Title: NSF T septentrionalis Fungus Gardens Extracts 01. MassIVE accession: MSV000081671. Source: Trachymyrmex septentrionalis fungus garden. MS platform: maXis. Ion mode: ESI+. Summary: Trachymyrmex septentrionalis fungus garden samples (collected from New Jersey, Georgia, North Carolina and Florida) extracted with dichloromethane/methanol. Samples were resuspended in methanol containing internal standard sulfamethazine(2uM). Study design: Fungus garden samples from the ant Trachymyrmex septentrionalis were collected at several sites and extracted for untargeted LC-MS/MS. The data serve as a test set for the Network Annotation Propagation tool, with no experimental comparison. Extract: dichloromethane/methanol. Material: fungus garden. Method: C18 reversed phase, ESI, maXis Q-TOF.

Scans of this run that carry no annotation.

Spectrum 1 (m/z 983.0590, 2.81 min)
(922.0070, 100%), (923.0173, 37%), (944.0039, 18%), (865.1749, 15%), (645.5332, 15%), (813.1075, 15%), (395.0042, 14%), (469.5683, 13%), (814.2635, 12%), (733.0864, 12%), (524.1512, 12%), (880.1072, 12%), (594.2938, 12%), (909.1082, 12%), (941.2741, 12%), (527.1616, 11%), (723.1798, 11%), (833.0477, 11%), (878.0878, 11%), (895.6199, 11%), (373.1812, 11%), (735.6293, 11%), (789.2339, 11%), (981.4724, 11%), (959.9625, 10%), (512.8773, 10%), (749.9499, 10%), (275.1463, 10%)

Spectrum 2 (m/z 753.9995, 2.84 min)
(711.9567, 100%), (713.9523, 58%), (452.1357, 38%), (248.0252, 23%), (645.9684, 21%), (321.0829, 20%), (269.0576, 20%), (395.0115, 19%), (309.0652, 18%), (493.2097, 18%), (565.0958, 18%), (593.9178, 18%), (396.1656, 17%), (594.1177, 17%), (720.1562, 17%), (470.0959, 16%), (439.5032, 16%), (560.1716, 16%), (239.0939, 15%), (335.9062, 15%), (355.9450, 15%), (714.9442, 15%), (267.1437, 15%), (339.1583, 15%), (406.0930, 14%), (733.0882, 14%), (236.9597, 14%), (599.2319, 14%)

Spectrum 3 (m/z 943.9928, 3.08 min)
(943.9902, 100%), (645.1298, 23%), (443.1454, 19%), (747.0177, 19%), (761.1283, 19%), (363.9425, 17%), (650.2072, 16%), (279.1136, 16%), (333.0242, 15%), (437.5369, 15%), (433.4924, 15%), (676.6454, 15%), (676.1888, 14%), (609.1500, 13%), (277.0323, 13%), (712.9547, 12%), (635.5785, 12%), (408.0468, 12%), (489.4739, 12%), (480.4975, 12%), (483.1390, 12%), (633.2851, 12%), (639.2715, 12%), (777.2327, 12%), (277.0619, 11%), (283.0857, 11%), (424.5067, 11%), (313.0588, 11%)

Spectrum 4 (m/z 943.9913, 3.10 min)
(943.9972, 100%), (377.9792, 21%), (498.5248, 20%), (367.0731, 19%), (608.1747, 19%), (753.2087, 19%), (216.9986, 18%), (705.1056, 17%), (627.5806, 17%), (688.5391, 16%), (564.0695, 15%), (310.1958, 15%), (402.0845, 15%), (469.1534, 15%), (768.2803, 15%), (498.4829, 15%), (640.3040, 15%), (207.1152, 14%), (921.9947, 14%), (452.0135, 14%), (628.1061, 14%), (910.2463, 14%), (368.9673, 14%), (346.8897, 13%), (839.1860, 13%), (543.8610, 13%), (470.0925, 13%), (797.5872, 13%)

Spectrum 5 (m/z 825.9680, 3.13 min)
(825.9730, 100%), (433.2020, 12%), (525.6688, 12%), (541.0812, 11%), (486.5027, 11%), (822.0428, 11%), (653.1387, 11%), (238.0472, 10%), (443.0706, 10%), (452.0529, 10%), (729.9571, 10%), (576.3074, 9%), (693.9816, 9%), (492.1779, 9%), (551.9946, 8%), (635.9849, 8%), (465.1375, 8%), (645.1944, 8%), (513.4267, 8%), (737.0862, 8%), (573.5565, 8%), (505.1729, 8%), (539.0543, 8%), (465.0037, 7%), (313.0797, 7%), (756.0999, 7%), (543.2659, 7%), (699.1130, 7%)

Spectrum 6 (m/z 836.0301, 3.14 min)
(807.9966, 100%), (836.0391, 43%), (568.1902, 22%), (757.0836, 19%), (407.1381, 19%), (591.6003, 18%), (275.0718, 18%), (454.0107, 18%), (528.9682, 16%), (534.7993, 16%), (592.0977, 16%), (331.0773, 15%), (194.0827, 15%), (425.1614, 15%), (251.9821, 14%), (385.0775, 14%), (701.2022, 14%), (417.1042, 13%), (431.1750, 13%), (548.6030, 13%), (650.5644, 13%), (446.0793, 13%), (526.1312, 13%), (688.0847, 12%), (554.2371, 12%), (581.0319, 12%), (249.1102, 12%), (213.8901, 12%)

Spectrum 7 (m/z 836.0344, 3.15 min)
(807.9959, 100%), (836.0251, 63%), (577.2723, 24%), (810.0090, 21%), (808.9855, 20%), (729.5933, 19%), (396.1496, 18%), (542.3673, 18%), (421.1306, 16%), (572.2996, 16%), (490.1524, 16%), (804.8992, 15%), (495.1004, 15%), (591.0661, 15%), (340.0562, 15%), (505.1568, 15%), (669.1949, 15%), (686.0184, 15%), (553.0400, 15%), (377.0417, 14%), (629.1425, 14%), (191.0638, 14%), (652.2164, 14%), (828.6448, 14%), (467.1956, 14%), (513.2327, 14%), (553.1503, 14%), (331.0437, 13%)

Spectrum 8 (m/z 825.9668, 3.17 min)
(825.9587, 100%), (822.0155, 29%), (693.9423, 19%), (730.7104, 15%), (823.0074, 15%), (581.9325, 15%), (495.4627, 13%), (420.1711, 13%), (682.9524, 13%), (237.0755, 12%), (387.1800, 12%), (256.9366, 12%), (495.3202, 12%), (481.4141, 12%), (463.0287, 11%), (711.9727, 11%), (299.1603, 11%), (454.2295, 11%), (772.3321, 11%), (269.1029, 10%), (318.8748, 10%), (531.1266, 10%), (572.9951, 10%), (471.0592, 9%), (315.1113, 9%), (349.1223, 9%), (446.1753, 9%), (571.1361, 9%)

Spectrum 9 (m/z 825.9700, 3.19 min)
(825.9592, 100%), (822.0148, 16%), (729.1847, 10%), (222.9528, 10%), (792.1728, 9%), (403.1176, 9%), (431.0638, 9%), (694.0689, 8%), (641.0267, 8%), (225.0820, 8%), (576.1522, 7%), (569.1349, 7%), (693.9374, 7%), (421.9902, 7%), (781.2114, 7%), (321.0977, 7%), (481.1514, 7%), (581.5054, 6%), (482.0236, 6%), (705.9050, 6%), (464.2841, 6%), (593.2493, 6%), (376.0643, 6%), (572.0969, 6%), (662.1157, 6%), (369.0494, 6%), (723.9620, 6%), (786.1418, 6%)

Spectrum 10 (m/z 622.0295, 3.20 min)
(303.0153, 100%), (622.0306, 43%), (477.9854, 24%), (259.0721, 15%), (304.0149, 13%), (571.0719, 13%), (217.0845, 13%), (340.9696, 13%), (394.9942, 12%), (457.1566, 12%), (273.0349, 11%), (466.2054, 11%), (371.0439, 10%), (417.0087, 10%), (451.1160, 10%), (368.0284, 10%), (223.0317, 9%), (259.1352, 9%), (280.1813, 9%), (463.0334, 9%), (478.1195, 9%), (604.2197, 9%), (178.0645, 9%), (321.1259, 9%), (363.1469, 9%), (428.1462, 8%), (559.2412, 8%), (496.1044, 8%)

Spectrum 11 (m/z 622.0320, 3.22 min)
(622.0292, 100%), (303.0196, 19%), (205.1158, 12%), (330.0592, 12%), (311.1912, 11%), (401.2460, 10%), (558.0139, 10%), (261.0359, 9%), (287.0630, 9%), (483.2032, 9%), (463.2013, 9%), (213.1246, 9%), (235.0287, 9%), (300.9959, 9%), (539.9993, 8%), (191.0143, 8%), (281.1711, 8%), (619.3174, 8%), (209.1225, 8%), (459.0085, 8%), (344.1866, 8%), (210.1279, 8%), (354.1910, 8%), (571.0856, 7%), (476.0973, 7%), (366.0628, 7%), (285.9496, 7%), (364.9962, 7%)

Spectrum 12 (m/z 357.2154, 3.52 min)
(216.1251, 100%), (287.1292, 27%), (242.1376, 26%), (277.0578, 23%), (247.2455, 22%), (216.0596, 20%), (184.1280, 20%), (201.0652, 19%), (303.1221, 19%), (341.0674, 19%), (179.0157, 18%), (245.0804, 18%), (293.1918, 18%), (209.0483, 17%), (207.0968, 17%), (271.1570, 16%), (339.0640, 16%), (243.1266, 15%), (340.2456, 15%), (227.0540, 15%), (303.2248, 15%), (340.9680, 15%), (219.1377, 14%), (225.1239, 14%), (261.1935, 14%), (257.1074, 14%), (195.0667, 13%), (213.0374, 13%)

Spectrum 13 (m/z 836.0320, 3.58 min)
(807.9947, 100%), (836.0359, 61%), (809.0084, 23%), (615.1754, 21%), (286.1548, 19%), (660.0294, 18%), (671.2006, 18%), (671.3015, 17%), (612.1812, 17%), (353.1463, 16%), (329.0434, 15%), (453.1450, 15%), (476.1728, 15%), (817.2700, 15%), (183.1019, 14%), (606.1063, 14%), (417.0303, 13%), (312.1033, 13%), (510.1933, 13%), (808.1091, 13%), (643.2039, 12%), (693.2488, 12%), (629.1742, 12%), (707.0195, 12%), (381.2114, 12%), (408.0586, 12%), (455.1130, 12%), (572.8083, 12%)

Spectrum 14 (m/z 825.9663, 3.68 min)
(825.9672, 100%), (541.0491, 15%), (699.1817, 14%), (822.0164, 13%), (270.1041, 12%), (278.1225, 12%), (546.0985, 12%), (445.1275, 12%), (209.2396, 11%), (678.7106, 10%), (703.3730, 10%), (435.1952, 10%), (698.2262, 10%), (732.1310, 10%), (469.1738, 10%), (692.5834, 9%), (489.1776, 9%), (267.0863, 9%), (389.1544, 9%), (479.2089, 9%), (373.1664, 9%), (449.1942, 9%), (566.2066, 9%), (459.2793, 9%), (700.3423, 9%), (747.1594, 9%), (268.0570, 8%), (610.2626, 8%)

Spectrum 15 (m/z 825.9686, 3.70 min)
(825.9669, 100%), (585.5956, 13%), (447.0281, 12%), (572.5994, 11%), (320.2037, 10%), (429.1710, 10%), (329.0213, 9%), (339.1802, 9%), (610.3453, 9%), (525.1394, 9%), (775.2403, 9%), (658.0668, 9%), (718.2731, 8%), (822.0129, 8%), (371.2343, 8%), (602.1531, 8%), (823.0660, 8%), (577.0657, 8%), (474.6700, 8%), (550.2595, 8%), (554.5848, 8%), (420.0727, 7%), (522.2740, 7%), (773.3276, 7%), (585.0789, 7%), (616.1715, 7%), (426.1916, 7%), (747.2327, 7%)

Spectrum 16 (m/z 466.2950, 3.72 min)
(466.2934, 100%), (215.1131, 21%), (173.0951, 17%), (189.1462, 16%), (432.1992, 16%), (247.0803, 16%), (185.0963, 16%), (262.9142, 16%), (390.2379, 15%), (451.2543, 15%), (293.1656, 14%), (251.0553, 14%), (352.9911, 14%), (385.1234, 14%), (269.0771, 13%), (431.0495, 13%), (203.1401, 13%), (450.2948, 13%), (260.0532, 13%), (407.1681, 12%), (371.1800, 12%), (422.2252, 12%), (271.0134, 12%), (290.1668, 12%), (290.9776, 11%), (373.0433, 11%), (390.1157, 11%), (220.1332, 11%)

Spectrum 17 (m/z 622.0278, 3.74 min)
(622.0364, 100%), (203.0147, 12%), (357.0447, 10%), (440.1686, 10%), (466.2425, 10%), (413.1646, 9%), (216.0637, 9%), (338.0927, 9%), (311.0437, 8%), (425.1652, 8%), (237.1391, 8%), (351.1260, 8%), (378.1867, 8%), (184.0745, 8%), (345.0172, 8%), (279.1053, 8%), (381.0863, 8%), (452.9648, 8%), (474.2490, 8%), (583.1184, 7%), (262.1891, 7%), (425.1239, 7%), (509.1290, 7%), (619.2613, 7%), (465.1093, 7%), (476.0114, 7%), (293.1710, 6%), (320.1759, 6%)

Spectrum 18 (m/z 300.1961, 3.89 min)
(300.1956, 100%), (198.1250, 5%), (199.1505, 5%), (241.1168, 4%), (165.0829, 4%), (204.1004, 4%), (184.1117, 3%), (211.0225, 3%), (287.1836, 3%), (175.1115, 3%), (298.3003, 3%), (245.2059, 3%), (254.1918, 3%), (207.0518, 3%), (298.3446, 3%), (197.1156, 3%), (229.1391, 3%), (228.1481, 2%), (215.1302, 2%), (200.1082, 2%), (255.1760, 2%), (229.0357, 2%), (219.0658, 2%), (247.0004, 2%), (182.0913, 2%), (181.0957, 2%), (191.1052, 2%), (201.1556, 2%)

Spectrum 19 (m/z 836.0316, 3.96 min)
(807.9946, 100%), (836.0266, 57%), (345.1644, 24%), (730.5609, 22%), (386.2436, 20%), (805.4515, 20%), (434.1706, 20%), (709.0114, 19%), (808.9738, 19%), (467.9809, 18%), (743.1884, 17%), (533.5831, 17%), (468.1451, 17%), (682.1697, 17%), (706.4971, 17%), (555.2980, 17%), (640.1271, 16%), (439.2843, 16%), (535.2005, 16%), (392.2343, 16%), (634.2423, 16%), (661.2511, 16%), (495.0140, 16%), (677.1903, 15%), (752.6455, 15%), (412.1620, 15%), (514.2607, 15%), (553.2515, 15%)

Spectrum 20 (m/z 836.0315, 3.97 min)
(807.9976, 100%), (836.0317, 59%), (339.1156, 16%), (682.7628, 14%), (241.0704, 14%), (809.0066, 14%), (270.0849, 13%), (417.1741, 13%), (333.1152, 13%), (675.9775, 12%), (591.1817, 12%), (570.0026, 12%), (356.2685, 12%), (239.0860, 11%), (559.1914, 11%), (561.1031, 11%), (370.1008, 11%), (514.0793, 11%), (789.3441, 11%), (539.1923, 10%), (561.1735, 10%), (315.0975, 10%), (584.9797, 10%), (821.2271, 10%), (571.2744, 10%), (593.7119, 10%), (572.1758, 9%), (416.2835, 9%)

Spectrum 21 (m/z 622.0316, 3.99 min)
(622.0257, 100%), (433.1493, 15%), (543.3505, 13%), (619.2563, 13%), (342.0899, 12%), (361.2229, 12%), (465.1471, 12%), (528.0724, 12%), (267.1186, 11%), (466.0517, 11%), (546.2582, 11%), (557.0941, 11%), (526.1241, 11%), (184.1299, 11%), (434.0878, 10%), (176.0639, 10%), (291.9428, 10%), (396.1472, 9%), (601.3478, 9%), (424.1154, 9%), (519.1704, 9%), (539.9860, 9%), (429.1131, 9%), (475.0677, 9%), (439.2253, 9%), (607.2587, 9%), (373.1646, 9%), (489.4857, 9%)

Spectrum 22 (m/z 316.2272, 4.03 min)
(316.2265, 100%), (269.1837, 11%), (232.1169, 11%), (214.2103, 10%), (235.0470, 9%), (271.1675, 9%), (263.0429, 8%), (262.1400, 8%), (214.1631, 8%), (299.1843, 8%), (193.1024, 7%), (257.0432, 7%), (209.1128, 7%), (256.2641, 6%), (272.1308, 6%), (211.1199, 6%), (195.1416, 6%), (288.1018, 6%), (283.1792, 6%), (211.1563, 5%), (228.0294, 5%), (231.1674, 5%), (233.1436, 5%), (290.1411, 5%), (172.1085, 5%), (259.1367, 4%), (314.2103, 4%), (182.0811, 4%)

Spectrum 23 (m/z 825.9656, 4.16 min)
(825.9709, 100%), (822.0094, 24%), (571.2222, 11%), (394.1830, 11%), (623.1378, 11%), (824.2606, 10%), (294.1296, 10%), (660.7239, 9%), (679.2537, 9%), (636.1829, 9%), (640.6487, 9%), (441.2444, 9%), (787.3590, 9%), (315.0984, 9%), (442.1968, 9%), (642.1359, 9%), (708.2288, 9%), (337.1053, 8%), (677.5325, 8%), (473.2514, 8%), (489.2033, 8%), (407.1858, 8%), (484.2023, 8%), (614.2335, 8%), (614.5044, 8%), (465.1527, 7%), (587.8581, 7%), (493.2415, 7%)

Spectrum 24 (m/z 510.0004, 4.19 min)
(395.4794, 100%), (396.1615, 56%), (229.1210, 52%), (360.1124, 47%), (375.2276, 47%), (450.2492, 44%), (433.5016, 42%), (330.9999, 42%), (507.2985, 41%), (442.4997, 40%), (451.9556, 40%), (317.1367, 40%), (491.1992, 40%), (341.9342, 39%), (366.9934, 39%), (257.1601, 39%), (321.9668, 38%), (397.2660, 38%), (187.1063, 37%), (349.1350, 37%), (404.4852, 37%), (292.1600, 37%), (462.2095, 37%), (507.9979, 37%), (492.3675, 36%), (321.0958, 35%), (321.0639, 35%), (450.0334, 34%)

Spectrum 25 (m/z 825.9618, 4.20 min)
(825.9653, 100%), (620.6630, 26%), (593.0903, 26%), (636.2428, 26%), (711.1219, 20%), (652.6642, 19%), (810.6306, 19%), (487.5000, 19%), (251.0690, 19%), (773.7371, 19%), (350.2180, 19%), (349.1959, 18%), (485.7036, 18%), (341.1010, 17%), (433.1714, 17%), (301.0983, 17%), (304.9967, 17%), (312.0368, 17%), (540.0197, 17%), (669.4045, 17%), (647.2231, 17%), (435.5154, 16%), (374.2023, 16%), (418.2836, 16%), (435.1674, 16%), (228.1802, 16%), (563.7155, 15%), (680.0938, 15%)

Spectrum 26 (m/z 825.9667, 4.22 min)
(825.9695, 100%), (215.0948, 11%), (421.2211, 9%), (371.1561, 9%), (637.2524, 9%), (568.8265, 8%), (490.2427, 8%), (823.0227, 8%), (597.6520, 8%), (671.4501, 8%), (412.1308, 8%), (652.1667, 8%), (301.1724, 8%), (367.0427, 7%), (369.2128, 7%), (644.7846, 7%), (384.1522, 7%), (824.3291, 6%), (206.1261, 6%), (644.0806, 6%), (797.2192, 6%), (353.1676, 6%), (349.1291, 6%), (753.3174, 6%), (448.1929, 6%), (710.1362, 6%), (327.0162, 6%), (535.2231, 6%)

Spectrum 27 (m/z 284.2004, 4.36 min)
(284.2001, 100%), (198.1260, 11%), (199.1353, 11%), (269.1775, 4%), (226.1600, 3%), (242.1525, 3%), (184.1144, 2%), (266.1928, 2%), (182.0983, 2%), (200.1410, 2%), (268.1687, 1%), (251.1667, 1%), (224.1429, 1%), (267.1953, 1%), (183.1032, 1%), (209.1156, 1%), (185.1152, 1%), (212.1470, 1%), (270.1901, 1%), (223.1301, 1%), (227.1622, 1%), (195.0832, 1%), (168.0684, 1%)

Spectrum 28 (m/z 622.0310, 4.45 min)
(622.0385, 100%), (572.3113, 21%), (386.1349, 18%), (518.7001, 18%), (523.8346, 18%), (464.1831, 18%), (281.1103, 17%), (431.1592, 17%), (468.0892, 16%), (503.2291, 16%), (538.6405, 16%), (255.1625, 15%), (410.2182, 14%), (510.0884, 14%), (353.1425, 14%), (480.2787, 14%), (548.8355, 13%), (512.1835, 13%), (445.6643, 13%), (239.1348, 13%), (531.3030, 13%), (430.1673, 12%), (169.0977, 12%), (552.2385, 11%), (619.3327, 11%), (394.0489, 11%), (532.2593, 11%), (487.2038, 11%)

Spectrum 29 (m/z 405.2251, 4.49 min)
(373.1992, 100%), (347.1449, 36%), (405.2269, 35%), (329.2086, 34%), (311.1949, 23%), (247.1305, 21%), (374.2005, 16%), (355.1866, 15%), (343.2190, 14%), (215.0021, 14%), (361.9872, 14%), (221.1377, 13%), (299.1099, 12%), (403.2070, 12%), (243.1358, 12%), (276.1568, 12%), (403.3001, 11%), (315.1391, 10%), (285.1387, 9%), (367.2999, 9%), (358.3019, 9%), (253.1636, 9%), (181.0471, 9%), (343.1641, 9%), (215.1030, 9%), (389.1941, 9%), (255.0929, 9%), (370.1316, 8%)

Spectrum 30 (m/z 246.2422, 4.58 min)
(246.2448, 100%), (201.1647, 20%), (228.2340, 20%), (229.2301, 19%), (244.1994, 12%), (193.0854, 12%), (243.9675, 11%), (187.1509, 11%), (189.0788, 10%), (199.1201, 9%)

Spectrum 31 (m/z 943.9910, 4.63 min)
(943.9878, 100%), (579.2211, 24%), (405.2238, 24%), (923.4083, 19%), (511.3399, 17%), (424.4720, 17%), (616.7577, 16%), (910.3815, 16%), (705.1757, 15%), (911.4346, 15%), (544.5627, 14%), (620.7780, 14%), (863.1749, 14%), (637.1393, 13%), (395.9882, 13%), (441.1721, 13%), (745.8462, 13%), (793.1492, 13%), (529.2871, 13%), (411.2762, 13%), (603.7048, 13%), (453.2220, 12%), (507.4923, 12%), (523.2618, 12%), (940.1603, 12%), (193.0725, 12%), (358.2164, 12%), (371.1511, 12%)

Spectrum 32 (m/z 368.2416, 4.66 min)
(201.1616, 100%), (287.1927, 31%), (247.1638, 26%), (251.1778, 25%), (241.1531, 22%), (211.1460, 21%), (269.1948, 19%), (197.1315, 18%), (212.1540, 18%), (240.0975, 18%), (331.1891, 18%), (199.1512, 16%), (243.0990, 16%), (188.0621, 14%), (357.2234, 14%), (314.2175, 13%), (273.2045, 13%), (276.1652, 12%), (297.1021, 12%), (257.1566, 12%), (243.1669, 12%), (275.0397, 11%), (335.2207, 11%), (201.1382, 11%), (223.1644, 11%), (285.1847, 11%), (203.1391, 10%), (203.1105, 10%)

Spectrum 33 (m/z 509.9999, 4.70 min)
(386.4717, 100%), (315.1572, 60%), (433.4798, 55%), (424.4769, 52%), (442.4771, 49%), (507.2562, 49%), (377.4631, 42%), (462.1886, 41%), (320.9814, 36%), (395.2965, 36%), (279.1508, 35%), (433.9371, 34%), (368.9678, 33%), (392.2544, 33%), (424.9639, 33%), (202.0588, 33%), (507.2883, 33%), (359.2314, 32%), (283.1655, 31%), (451.4996, 31%), (345.1562, 31%), (489.9798, 31%), (227.1412, 30%), (332.2888, 30%), (451.7484, 30%), (293.2281, 30%), (508.3381, 30%), (249.0322, 29%)

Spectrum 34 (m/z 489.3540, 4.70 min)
(487.3405, 100%), (453.3287, 36%), (203.1425, 31%), (199.1459, 31%), (489.3479, 29%), (217.1562, 26%), (435.3181, 19%), (173.1301, 19%), (469.3324, 18%), (347.2266, 18%), (302.2212, 16%), (211.1500, 15%), (397.1992, 15%), (323.1932, 15%), (443.3148, 13%), (201.1267, 13%), (342.0909, 13%), (471.3401, 12%), (209.1918, 12%), (313.2125, 12%), (245.1634, 12%), (407.1472, 11%), (179.1043, 11%), (374.2700, 11%), (225.1334, 11%), (299.2064, 11%), (227.1425, 11%), (487.1542, 11%)

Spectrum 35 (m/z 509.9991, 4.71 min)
(189.1587, 100%), (311.1956, 92%), (409.2716, 89%), (427.2684, 87%), (489.3041, 82%), (281.1523, 80%), (312.9641, 80%), (424.4728, 80%), (255.1708, 78%), (490.8105, 76%), (454.2913, 76%), (451.4843, 72%), (442.4831, 72%), (305.8047, 69%), (321.0036, 68%), (203.1405, 67%), (508.3519, 67%), (299.1664, 66%), (224.0206, 66%), (332.0887, 66%), (311.1390, 65%), (205.1014, 64%), (245.1164, 64%), (507.2986, 63%), (296.0383, 61%), (433.3151, 60%), (181.1078, 60%), (368.2510, 60%)

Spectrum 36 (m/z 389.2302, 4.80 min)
(371.2159, 100%), (389.2299, 60%), (372.2154, 35%), (251.1583, 24%), (333.1645, 18%), (387.1841, 18%), (246.1115, 17%), (225.0452, 16%), (196.1082, 16%), (387.2397, 16%), (223.1320, 15%), (270.1877, 15%), (286.1366, 14%), (190.1331, 13%), (277.1168, 12%), (284.1266, 12%), (288.0750, 12%), (302.9160, 12%), (338.1596, 12%), (281.1862, 11%), (340.1659, 10%), (251.1373, 10%), (349.1074, 10%), (283.1041, 10%), (327.1802, 10%), (323.1438, 9%), (369.2735, 9%), (287.1983, 8%)

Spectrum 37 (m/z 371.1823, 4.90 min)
(371.1851, 100%), (193.1212, 8%), (201.1616, 7%), (209.0450, 7%), (299.2037, 7%), (195.0086, 5%), (369.2048, 5%), (215.1802, 5%), (271.1460, 5%), (252.1461, 4%), (234.1958, 4%), (197.1270, 4%), (323.1156, 4%), (223.1486, 4%), (295.2263, 4%), (311.1565, 4%), (327.1548, 4%), (243.2080, 4%), (241.1829, 4%), (353.2411, 4%), (225.1292, 3%), (229.1974, 3%), (295.0280, 3%), (205.0853, 3%), (254.1633, 3%), (268.9766, 3%), (311.2516, 3%), (231.1749, 3%)

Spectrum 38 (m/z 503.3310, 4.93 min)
(501.3265, 100%), (503.3313, 86%), (501.3618, 71%), (203.1429, 56%), (177.0873, 54%), (437.2673, 52%), (295.1398, 45%), (385.2906, 42%), (425.1620, 41%), (273.1740, 41%), (403.1464, 41%), (363.1486, 40%), (249.1584, 39%), (167.9616, 39%), (485.3266, 39%), (467.3059, 38%), (500.3434, 37%), (287.2123, 37%), (423.2688, 36%), (438.7481, 36%), (217.1892, 35%), (449.3224, 35%), (380.2402, 34%), (261.1139, 34%), (301.1770, 34%), (386.2227, 34%), (169.1067, 33%), (189.1222, 33%)

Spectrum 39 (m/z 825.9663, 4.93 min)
(825.9667, 100%), (307.1055, 13%), (549.2876, 12%), (222.0636, 12%), (270.0979, 12%), (399.1716, 11%), (822.0113, 11%), (597.7352, 11%), (513.2817, 11%), (576.5574, 10%), (247.1733, 10%), (361.1905, 10%), (594.3301, 10%), (713.2495, 10%), (612.5791, 9%), (811.3908, 9%), (391.2038, 9%), (313.0748, 9%), (594.4039, 8%), (568.7309, 8%), (532.5623, 8%), (723.0269, 8%), (635.1697, 8%), (193.1158, 8%), (252.1083, 8%), (547.6299, 7%), (571.0885, 7%), (287.1450, 7%)

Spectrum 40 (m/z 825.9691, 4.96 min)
(825.9752, 100%), (519.1031, 14%), (247.1525, 13%), (822.0151, 13%), (331.1491, 12%), (810.4443, 12%), (372.1320, 12%), (325.2082, 12%), (515.2389, 11%), (336.7031, 11%), (449.2454, 11%), (509.7156, 11%), (517.0759, 11%), (787.9490, 11%), (734.6094, 10%), (508.5998, 10%), (714.6688, 10%), (745.4233, 10%), (210.0768, 10%), (233.0641, 10%), (291.1679, 10%), (328.6618, 9%), (491.2661, 9%), (433.1547, 9%), (456.0838, 9%), (465.0000, 9%), (527.1429, 9%), (709.1877, 9%)

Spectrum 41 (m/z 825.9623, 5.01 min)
(825.9673, 100%), (822.0156, 31%), (704.0407, 19%), (569.2667, 18%), (359.2411, 17%), (625.5988, 16%), (512.2362, 16%), (739.8290, 15%), (542.1383, 15%), (339.1700, 15%), (390.2286, 15%), (710.2637, 14%), (456.7144, 13%), (356.1715, 13%), (310.1245, 13%), (440.1009, 13%), (491.1935, 13%), (568.5612, 13%), (743.4247, 13%), (464.1446, 12%), (373.2070, 12%), (329.2221, 12%), (318.2091, 12%), (456.7766, 12%), (778.9895, 12%), (570.2823, 12%), (781.0581, 12%), (631.4979, 12%)

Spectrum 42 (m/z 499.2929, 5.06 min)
(499.2898, 100%), (438.3048, 16%), (212.0462, 14%), (241.1253, 13%), (187.1481, 12%), (185.1337, 12%), (481.2502, 12%), (370.2467, 11%), (435.1964, 11%), (219.1795, 11%), (227.1785, 11%), (297.1840, 11%), (496.2910, 11%), (373.2323, 10%), (296.2122, 10%), (269.2354, 10%), (307.1751, 10%), (177.1293, 10%), (379.1385, 10%), (173.0942, 10%), (299.1271, 10%), (291.0965, 10%), (341.2038, 10%), (406.1810, 10%), (293.1484, 9%), (424.9601, 9%), (435.2838, 9%), (437.2322, 9%)

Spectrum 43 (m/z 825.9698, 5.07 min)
(825.9680, 100%), (427.0357, 12%), (496.1944, 10%), (274.0354, 10%), (473.6977, 10%), (547.2852, 10%), (454.1273, 9%), (693.9814, 9%), (587.3055, 9%), (618.0652, 9%), (431.2840, 8%), (720.2822, 8%), (429.2394, 8%), (560.8119, 8%), (429.1990, 8%), (660.6868, 8%), (287.0840, 8%), (489.2191, 8%), (389.2251, 8%), (578.6357, 8%), (474.1245, 7%), (550.1260, 7%), (693.2515, 7%), (275.2025, 7%), (420.2509, 7%), (779.4059, 7%), (459.2337, 7%), (505.2251, 7%)

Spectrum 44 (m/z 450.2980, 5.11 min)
(450.2990, 100%), (337.0235, 16%), (393.0898, 5%), (338.0253, 3%), (235.0872, 3%), (227.1746, 3%), (408.1942, 2%), (240.1809, 2%), (307.0993, 2%), (325.2276, 2%), (403.2817, 2%), (336.7851, 2%), (201.1347, 2%), (175.0168, 2%), (181.0241, 2%), (389.2404, 2%), (292.1418, 2%), (421.2393, 2%), (254.9817, 2%), (435.0482, 2%), (227.0500, 2%), (387.1655, 2%), (420.2372, 2%), (304.1561, 2%), (329.1122, 2%), (265.1257, 2%), (447.2439, 2%), (361.1622, 2%)

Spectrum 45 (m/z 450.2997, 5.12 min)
(450.2986, 100%), (337.0234, 15%), (433.3027, 3%), (411.2869, 3%), (311.1278, 3%), (283.1776, 3%), (355.0425, 3%), (287.2025, 3%), (330.0119, 3%), (249.0737, 3%), (255.0493, 3%), (255.1450, 3%), (383.1019, 3%), (347.0978, 3%), (201.0069, 3%), (421.3025, 3%), (360.2094, 2%), (371.1443, 2%), (250.1594, 2%), (293.1917, 2%), (241.1196, 2%), (259.0851, 2%), (385.0333, 2%), (257.0447, 2%), (338.0385, 2%), (302.1600, 2%), (377.0878, 2%), (191.1877, 2%)

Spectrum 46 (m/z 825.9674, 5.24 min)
(825.9655, 100%), (822.0143, 27%), (491.0811, 12%), (674.6153, 12%), (542.1210, 11%), (753.3416, 11%), (322.0520, 10%), (529.2450, 10%), (608.2637, 10%), (225.1253, 10%), (416.1322, 10%), (678.9657, 10%), (598.3241, 9%), (618.3132, 9%), (658.2271, 9%), (387.0847, 9%), (491.2308, 9%), (783.3896, 9%), (434.3316, 8%), (644.3492, 8%), (358.0905, 8%), (464.2757, 8%), (272.1310, 8%), (491.6740, 8%), (641.6892, 8%), (683.3190, 8%), (547.1357, 8%), (811.2853, 8%)

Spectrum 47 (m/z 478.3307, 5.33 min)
(478.3318, 100%), (392.2924, 16%), (191.0305, 5%), (215.1613, 4%), (369.0425, 4%), (243.1384, 4%), (315.1589, 4%), (225.0745, 4%), (426.1232, 4%), (315.1069, 3%), (419.1949, 3%), (295.1936, 3%), (339.2150, 3%), (286.9930, 3%), (393.2843, 3%), (325.2049, 3%), (239.1382, 3%), (460.2406, 3%), (369.2467, 3%), (303.1031, 3%), (228.0205, 3%), (213.1297, 3%), (283.2404, 3%), (351.2655, 3%), (382.9618, 3%), (384.2672, 3%), (412.0204, 2%), (441.2987, 2%)

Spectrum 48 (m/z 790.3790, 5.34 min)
(409.1594, 100%), (387.1790, 51%), (267.1197, 27%), (410.1629, 24%), (388.1854, 15%), (268.1164, 6%), (356.8644, 5%), (281.1013, 5%), (632.3339, 5%), (443.2531, 5%), (503.2715, 5%), (412.6855, 5%), (389.0740, 4%), (698.3330, 4%), (573.2698, 4%), (180.0895, 4%), (589.1031, 4%), (411.1879, 4%), (299.1898, 4%), (586.5378, 4%), (185.0959, 4%), (427.1703, 4%), (217.1928, 4%), (646.1445, 4%), (410.2450, 4%), (340.1555, 4%), (353.1876, 4%), (669.7402, 4%)

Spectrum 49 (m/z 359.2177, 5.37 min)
(344.0515, 100%), (328.0563, 45%), (301.0308, 26%), (329.0246, 20%), (329.0681, 19%), (343.0359, 18%), (285.0632, 17%), (285.0331, 15%), (288.0565, 14%), (313.0247, 14%), (326.0393, 14%), (357.2349, 13%), (323.2056, 13%), (304.1098, 13%), (192.9935, 13%), (301.0632, 13%), (273.0508, 13%), (240.1057, 12%), (263.0789, 11%), (256.2106, 11%), (339.1476, 11%), (345.0582, 10%), (209.1571, 10%), (227.1058, 9%), (286.0017, 9%), (215.1782, 9%), (277.2096, 9%), (269.0086, 8%)

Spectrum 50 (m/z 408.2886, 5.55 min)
(408.2881, 100%), (320.2284, 14%), (391.1781, 13%), (373.1659, 12%), (241.1514, 9%), (355.1596, 8%), (362.1481, 8%), (203.1816, 7%), (392.1747, 6%), (347.1473, 6%), (350.1885, 6%), (352.7525, 6%), (350.9797, 6%), (255.1832, 6%), (330.0890, 6%), (189.1272, 6%), (237.0023, 6%), (355.2732, 5%), (345.1421, 5%), (377.1607, 5%), (197.0892, 5%), (364.1224, 5%), (310.0566, 5%), (373.2466, 5%), (265.1759, 5%), (343.1857, 5%), (215.1897, 5%), (338.1728, 4%)

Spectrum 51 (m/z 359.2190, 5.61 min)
(359.2156, 100%), (301.1415, 59%), (253.1942, 53%), (211.1512, 34%), (316.1673, 33%), (197.1341, 22%), (357.1969, 15%), (254.2027, 14%), (247.2075, 10%), (252.1807, 10%), (321.2032, 9%), (302.1452, 9%), (225.1621, 9%), (246.0615, 9%), (284.1223, 9%), (301.1824, 9%), (298.9988, 8%), (187.1051, 8%), (341.2382, 8%), (187.1505, 8%), (193.1010, 8%), (176.1130, 8%), (183.1167, 7%), (274.2122, 7%), (303.1218, 7%), (197.2146, 7%), (299.2115, 7%), (283.1268, 6%)
